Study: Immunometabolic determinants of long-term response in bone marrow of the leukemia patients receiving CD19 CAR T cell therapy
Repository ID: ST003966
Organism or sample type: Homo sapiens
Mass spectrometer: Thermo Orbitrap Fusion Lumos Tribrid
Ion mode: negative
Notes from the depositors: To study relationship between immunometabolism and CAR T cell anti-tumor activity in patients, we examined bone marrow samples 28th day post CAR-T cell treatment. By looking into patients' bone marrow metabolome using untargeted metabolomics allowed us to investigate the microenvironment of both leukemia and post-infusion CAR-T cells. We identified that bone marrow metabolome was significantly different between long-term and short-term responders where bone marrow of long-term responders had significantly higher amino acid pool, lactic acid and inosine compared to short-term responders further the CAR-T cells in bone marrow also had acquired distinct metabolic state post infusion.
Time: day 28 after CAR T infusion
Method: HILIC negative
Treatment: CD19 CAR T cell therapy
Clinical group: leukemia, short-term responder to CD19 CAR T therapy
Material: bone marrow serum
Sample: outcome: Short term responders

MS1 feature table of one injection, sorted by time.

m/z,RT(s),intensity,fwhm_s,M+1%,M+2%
360.9759,499,1.4e5,3,-,-
328.9591,499,1.2e5,13,-,-
235.9536,499,1.1e5,12,-,-
166.9837,499,1.1e5,9,-,-
139.0261,499,9.4e4,7,-,-
268.9013,499,8.3e4,8,-,-
297.1531,499,8.1e4,31,-,-
248.9993,499,6.4e5,4,9,-
166.9962,499,3.6e5,4,-,-
331.0025,499,2.9e5,4,12,-
413.0057,499,1.2e5,4,-,-
356.9813,499,8.9e4,3,-,-
209.9341,499,8.9e4,13,-,-
286.9508,500,1.1e5,16,-,-
290.0882,502,3.0e5,4,11,-
259.1299,502,1.5e5,3,-,-
281.1119,502,1.0e5,3,-,-
418.9131,502,8.8e4,7,18,-
129.0557,503,2.1e5,58,-,-
358.9463,503,2.1e5,7,-,-
276.9429,503,2.0e5,7,-,-
116.9724,503,1.2e5,13,-,-
358.8919,503,9.5e4,6,16,-
440.9494,503,8.3e4,8,-,-
336.9099,505,1.5e5,6,-,-
336.9643,505,1.1e5,7,-,-
256.9610,505,4.6e5,15,-,-
254.9611,505,3.7e5,7,-,-
314.9282,505,2.7e5,6,18,24
189.0881,505,2.4e5,3,-,-
234.9213,505,1.9e5,16,-,-
292.9459,505,1.5e5,15,-,-
334.9386,505,1.0e5,7,29,16
301.0807,505,9.2e4,3,-,-
293.8912,505,9.1e4,9,-,-
292.8915,506,4.3e5,9,-,-
217.0030,506,3.6e5,16,9,-
233.9243,506,2.3e5,27,-,-
310.9022,506,1.9e5,9,21,17
342.0433,506,1.5e5,2,-,-
236.9712,506,1.3e5,8,-,-
370.8688,506,1.0e5,7,24,20
374.8947,506,1.0e5,6,-,-
262.9896,506,9.9e4,15,-,-
396.9310,506,8.6e4,6,-,-
177.0405,506,7.9e4,4,-,-
224.0234,506,7.7e4,4,-,-
238.0582,506,4.8e5,3,11,-
260.0400,506,4.2e5,3,9,-
150.0421,506,1.2e5,3,-,-
98.9719,506,1.2e5,9,-,-
246.0417,506,9.6e4,2,-,-
195.0887,507,2.9e5,4,10,-
319.0271,507,1.3e6,2,-,-
128.0353,507,8.5e5,2,-,-
164.0386,507,3.9e5,3,-,-
309.0682,507,2.8e5,2,-,-
332.0899,507,1.4e5,2,-,-
150.0230,507,1.3e5,5,-,-
321.0237,507,1.0e5,3,-,-
398.1200,507,8.3e4,2,-,-
203.1037,507,7.7e4,3,-,-
325.1255,507,7.4e4,6,-,-
363.1401,508,9.0e4,3,-,-
316.1167,508,1.2e6,3,10,3
195.0510,508,6.0e5,21,8,-
329.0870,508,1.9e5,4,-,-
84.0455,508,1.6e5,4,-,-
570.2166,508,1.6e5,3,23,-
125.0356,508,1.2e5,2,-,-
82.0298,508,9.8e4,4,-,-
493.1205,508,7.7e4,3,-,-
291.1310,509,8.7e5,4,12,-
195.0449,509,8.5e5,4,5,-
121.0444,509,8.0e5,5,5,-
117.0193,509,6.1e5,5,5,-
146.0589,509,6.0e5,4,-,-
109.0407,509,4.4e5,4,6,-
101.0720,509,4.3e5,4,5,-
296.9947,509,2.9e5,4,17,-
314.0213,509,2.8e5,4,15,-
374.0425,509,2.4e5,4,19,-
131.0350,509,1.9e5,8,-,-
171.0663,509,1.7e5,4,-,-
111.0088,509,1.6e5,4,-,-
173.0091,509,1.5e5,4,-,-
146.0701,509,9.0e4,2,-,-
144.8228,509,7.8e4,2,-,-
475.1476,509,7.7e4,4,23,-
114.0276,509,7.5e4,3,-,-
73.0294,510,7.8e5,59,10,-
161.0091,510,2.9e5,3,-,-
649.2166,510,1.7e5,5,26,-
162.0155,510,1.3e5,3,-,-
395.1161,511,4.3e5,3,15,-
203.0205,511,2.9e5,7,-,-
230.0395,511,1.7e5,5,-,-
371.0717,511,1.6e5,6,-,-
228.0683,511,1.1e5,4,-,-
265.0207,511,1.0e5,6,-,-
205.0175,511,1.0e5,7,-,-
563.1679,511,7.6e4,2,-,-
319.0271,511,1.2e6,3,10,8
101.0245,511,3.6e5,2,-,-
356.1554,511,3.6e5,3,13,-
293.1144,511,2.1e5,3,20,-
309.0682,511,1.7e5,7,-,-
397.0045,511,1.3e5,3,17,-
378.9940,511,9.9e4,3,-,-
167.0438,511,7.9e4,6,-,-
524.2067,511,7.5e4,2,-,-
188.1041,512,1.2e6,3,7,-
145.0979,512,4.3e5,3,8,-
300.0725,512,9.6e4,3,-,-
440.1378,512,2.9e5,3,17,-
487.1785,512,2.7e5,4,19,-
354.0896,512,2.5e5,4,10,-
272.9946,512,2.0e5,3,-,-
315.1287,512,1.4e5,3,-,-
279.9971,512,1.2e5,4,-,-
74.0247,513,1.3e6,4,3,-
446.1519,513,4.3e5,3,17,-
399.1111,513,2.8e5,3,12,-
182.0126,513,1.4e5,4,-,-
358.0846,513,1.3e5,2,-,-
313.0632,513,1.3e5,3,-,-
279.0002,513,1.3e5,4,18,-
481.1144,513,7.9e4,3,-,-
186.0384,514,8.9e5,4,5,-
355.9780,514,2.3e5,4,17,11
189.0129,514,1.5e5,4,-,-
337.9674,514,1.5e5,4,-,-
268.0414,514,1.3e5,5,-,-
161.9940,514,1.1e5,4,-,-
320.0476,514,1.1e5,4,-,-
350.0447,514,9.3e4,4,-,-
148.0615,515,2.0e5,3,-,-
258.0707,516,4.9e5,4,8,-
284.0987,516,3.1e5,3,13,-
381.1006,516,9.7e4,4,-,-
299.0973,517,8.8e5,4,8,-
325.1254,517,1.3e5,3,-,-
453.1333,517,8.0e4,3,-,-
99.0086,517,7.8e4,4,-,-
213.0493,517,1.2e6,4,6,-
174.0408,517,1.1e6,3,6,-
114.0196,517,6.2e5,4,-,-
311.1098,517,5.3e5,3,-,-
305.0115,517,4.9e5,4,9,8
295.0524,517,2.2e5,4,-,-
95.0251,517,1.8e5,5,-,-
367.0849,517,1.6e5,3,-,-
439.1176,517,1.1e5,2,-,-
382.9888,517,1.1e5,4,-,-
242.0518,517,1.0e5,4,-,-
293.0492,517,9.6e4,3,-,-
377.0558,517,8.4e4,4,-,-
269.0879,517,8.3e4,3,-,-
132.0432,517,7.6e4,3,-,-
473.1628,518,4.0e5,3,17,-
189.0048,518,1.2e5,5,-,-
161.0568,518,1.1e5,4,-,-
216.0237,518,8.1e4,5,-,-
188.0564,518,2.9e5,3,-,-
308.0988,518,2.4e5,4,-,-
221.0666,518,1.6e5,8,-,-
341.1090,518,1.1e5,7,-,-
377.0857,519,4.5e5,7,17,30
167.9972,519,2.4e5,4,-,-
329.1080,519,1.6e5,3,-,-
259.0128,519,1.6e5,3,-,-
404.1048,519,1.2e5,6,-,-
257.0756,519,1.5e5,3,-,-
349.0378,519,9.3e4,3,-,-
368.0843,519,8.0e4,2,-,-
328.1240,520,5.4e5,3,10,-
411.1267,520,2.0e5,2,-,-
296.0518,520,1.7e5,3,-,-
372.1502,520,1.4e5,2,-,-
516.2051,520,1.2e5,3,-,-
256.0915,521,1.4e6,4,9,-
371.1661,521,1.1e6,2,12,-
147.0299,521,3.5e5,5,5,-
349.1843,521,3.5e5,2,-,-
348.0537,521,3.3e5,2,10,-
94.9806,521,3.3e5,46,-,-
338.0948,521,2.8e5,4,11,-
342.1396,521,2.8e5,3,12,-
227.1150,521,2.6e5,3,-,-
232.0470,521,1.5e5,3,-,-
453.1695,521,1.4e5,3,-,-
157.0619,521,9.1e4,3,-,-
301.1130,521,8.3e4,3,-,-
165.0405,521,2.1e5,14,-,-
162.0772,521,1.0e5,3,-,-
420.0981,521,1.0e5,4,-,-
325.1141,522,9.0e4,3,-,-
401.1302,523,1.1e5,6,-,-
252.9786,523,9.3e4,7,-,-
227.1037,523,9.2e4,19,-,-
245.1143,523,1.6e5,3,-,-
267.0962,523,1.2e5,2,-,-
256.9610,524,3.8e5,8,-,-
250.9816,524,2.1e5,10,-,-
288.9089,524,1.7e5,8,-,-
156.9909,524,9.0e4,40,-,-
313.9310,524,7.5e4,10,-,-
208.9346,524,8.0e5,11,-,-
286.9119,524,4.0e5,7,-,-
210.9314,524,3.5e5,11,-,-
234.9213,524,2.2e5,11,-,-
141.0218,524,1.7e5,38,-,-
141.0202,524,1.6e5,25,-,-
194.9058,524,1.5e5,18,-,-
235.9536,524,1.0e5,17,-,-
209.9341,524,9.1e4,11,-,-
374.8948,524,8.9e4,7,-,-
71.0138,524,7.8e4,4,-,-
205.0829,525,6.6e5,3,8,-
115.0036,525,5.5e5,3,4,-
197.0067,525,1.6e5,3,-,-
288.9688,525,1.1e5,3,-,-
254.9816,526,8.3e5,3,6,4
262.9896,526,9.1e4,14,-,-
292.8915,526,4.5e5,9,-,-
254.9611,526,3.5e5,8,-,-
174.9541,526,2.7e5,12,-,-
314.9281,526,2.6e5,7,-,-
305.0231,526,2.4e5,7,10,-
223.0200,526,2.3e5,22,-,-
310.9022,526,2.0e5,8,-,-
292.9459,526,1.8e5,8,-,-
276.9429,526,1.7e5,12,-,-
382.1006,526,1.5e5,2,-,-
358.9462,526,1.4e5,6,-,-
194.9886,526,1.4e5,25,-,-
387.0264,526,9.9e4,7,-,-
210.9691,526,8.9e4,17,-,-
288.9467,526,8.8e4,7,-,-
334.9386,526,8.8e4,7,-,-
293.8911,526,8.4e4,9,-,-
146.9659,526,8.1e4,7,-,-
299.0062,526,7.6e4,16,-,-
116.9724,526,7.5e4,8,-,-
236.9528,526,7.5e4,7,-,-
154.9474,527,6.3e5,19,-,-
234.9758,527,6.1e5,42,6,36
196.9943,527,5.4e5,11,-,-
233.9242,527,2.6e5,11,-,-
173.9575,527,2.5e5,11,16,9
267.0721,527,1.4e5,3,-,-
286.9508,527,1.3e5,17,-,-
336.9099,527,1.2e5,7,18,-
370.8689,527,1.0e5,7,-,-
336.9643,527,1.0e5,7,-,-
309.1088,527,9.3e4,4,-,-
246.1095,527,1.2e5,3,-,-
396.1149,527,9.6e4,3,-,-
269.0019,529,6.2e5,3,-,-
205.0093,529,3.8e5,5,7,-
139.0377,529,3.8e5,4,6,-
203.0302,529,2.8e5,3,-,-
287.0125,529,2.3e5,5,10,-
269.9837,529,1.9e5,3,-,-
137.0584,529,1.9e5,3,-,-
285.0332,529,1.6e5,3,-,-
351.0051,529,1.4e5,4,-,-
166.9837,530,2.0e5,11,-,-
349.0259,530,9.9e4,3,-,-
98.9719,530,1.8e5,23,-,-
132.8678,530,7.8e4,26,-,-
294.2274,531,8.2e4,3,-,-
176.0441,531,1.4e5,7,-,-
161.0568,532,1.3e5,3,-,-
208.9346,532,4.2e5,6,-,-
286.9120,532,1.9e5,5,-,-
286.9508,532,1.2e5,4,-,-
232.9794,532,1.1e5,5,-,-
236.0653,533,2.8e5,6,9,-
343.0672,533,2.3e5,2,17,-
210.9315,533,1.8e5,6,-,-
250.0809,533,8.9e4,5,-,-
331.1138,533,8.2e4,5,-,-
365.0498,533,8.1e4,3,-,-
288.9089,533,7.9e4,5,-,-
235.9536,533,7.4e4,5,-,-
193.0354,533,1.3e6,4,-,-
508.7451,533,7.6e5,3,49,-
168.0779,533,3.9e5,5,8,-
258.0472,533,9.8e4,7,-,-
131.0462,534,5.0e5,3,-,-
275.0385,534,1.4e5,4,-,-
267.0721,534,1.0e5,4,-,-
213.0493,534,8.7e4,3,-,-
178.0721,534,7.4e4,3,-,-
617.7386,534,1.1e6,2,64,-
175.0360,534,2.1e5,3,-,-
628.7296,534,1.9e5,2,-,-
138.9707,534,1.8e5,4,-,-
327.0584,534,8.9e4,2,-,-
195.0509,535,8.1e5,16,7,-
132.0302,535,1.8e5,3,-,-
225.0187,535,8.4e4,2,-,-
154.0678,535,8.1e4,6,-,-
328.0275,535,8.1e4,5,-,-
154.0659,535,8.0e4,5,-,-
250.0309,536,7.6e5,4,7,-
332.0341,536,1.4e5,5,-,-
345.0793,536,1.4e5,3,-,-
168.0278,537,1.2e6,3,5,-
228.0490,537,4.4e5,3,8,-
371.0007,537,2.4e5,2,-,-
323.0974,537,2.2e5,3,18,-
266.0048,537,1.6e5,3,-,-
353.0280,537,1.2e5,2,-,-
357.0352,537,1.2e5,3,-,-
375.0190,537,1.1e5,2,-,-
244.0139,537,8.9e4,3,-,-
147.0427,537,8.6e4,3,-,-
231.0236,537,7.5e4,3,-,-
261.9867,537,7.4e4,3,-,-
111.0088,537,3.9e5,3,-,-
239.0344,537,1.2e5,2,-,-
173.0091,537,9.5e4,3,-,-
194.0386,537,8.8e4,3,-,-
113.0213,537,7.5e4,3,-,-
171.0663,538,2.6e5,4,12,-
129.0557,538,2.2e5,106,9,-
135.0299,538,2.1e5,7,-,-
338.0487,538,1.3e5,2,-,-
269.9837,538,1.3e5,3,-,-
267.0114,538,1.0e5,2,-,-
198.9904,538,9.5e4,6,-,-
221.0307,538,8.5e4,5,-,-
523.7265,538,2.7e5,2,48,-
661.2551,538,1.8e5,2,-,-
116.0716,538,1.7e5,76,-,-
341.9662,538,1.2e5,13,-,-
263.9497,538,7.4e4,4,-,-
416.1790,539,7.4e5,2,-,-
160.0615,539,4.1e5,2,-,-
236.0776,539,3.8e5,2,-,-
201.1357,539,1.7e5,5,-,-
231.0986,539,1.2e5,2,-,-
318.0807,539,7.4e4,2,-,-
270.0030,540,4.3e5,18,9,36
196.9943,540,3.4e5,6,-,-
427.1549,540,1.5e5,2,-,-
537.2558,540,1.4e5,2,-,-
273.1204,540,1.3e5,2,-,-
93.0458,540,9.2e4,11,-,-
552.2375,540,8.6e4,2,-,-
258.0472,540,7.8e4,5,-,-
142.0202,540,2.6e5,19,-,-
236.0654,540,2.5e5,6,8,-
256.9610,540,1.6e5,5,-,-
307.1148,540,1.2e5,3,-,-
234.9211,540,1.2e5,5,-,-
314.9281,540,1.1e5,5,-,-
310.9021,540,9.4e4,4,-,-
331.1138,540,8.0e4,4,-,-
232.9247,541,9.5e5,4,-,-
208.9346,541,4.8e5,4,-,-
154.9474,541,4.2e5,5,-,-
210.9314,541,2.1e5,4,-,-
174.9541,541,2.0e5,6,-,-
292.8916,541,2.0e5,4,-,-
173.9575,541,1.8e5,5,16,-
286.9120,541,1.8e5,3,-,-
254.9610,541,1.7e5,5,-,-
233.9243,541,1.4e5,4,-,-
305.0232,541,1.2e5,11,-,-
292.9459,541,1.2e5,4,-,-
235.9536,541,9.4e4,3,-,-
328.0276,541,9.3e4,4,-,-
194.9058,541,9.2e4,5,-,-
161.0568,541,8.6e4,3,-,-
286.9508,541,8.1e4,3,-,-
288.9089,541,7.7e4,3,-,-
217.0829,541,4.4e5,2,-,-
239.0650,541,3.0e5,2,-,-
174.0520,541,1.8e5,2,-,-
279.0721,541,1.6e5,3,-,-
321.0681,541,9.6e4,2,-,-
300.0490,542,1.2e5,4,34,-
88.0404,543,6.1e5,4,-,-
236.0153,543,3.1e5,4,-,-
115.0036,543,3.0e5,7,-,-
229.0119,543,1.4e5,3,-,-
287.0498,543,1.3e5,3,-,-
214.0333,543,1.2e5,4,-,-
318.0184,543,8.9e4,4,-,-
251.9891,543,8.3e4,3,-,-
331.0138,543,7.6e4,2,-,-
356.9928,543,5.9e5,3,12,4
374.9790,543,4.9e5,3,11,55
378.9748,543,1.8e5,3,-,-
355.0884,543,1.0e5,5,-,-
456.9827,543,8.9e4,3,-,-
103.0037,543,7.5e4,18,-,-
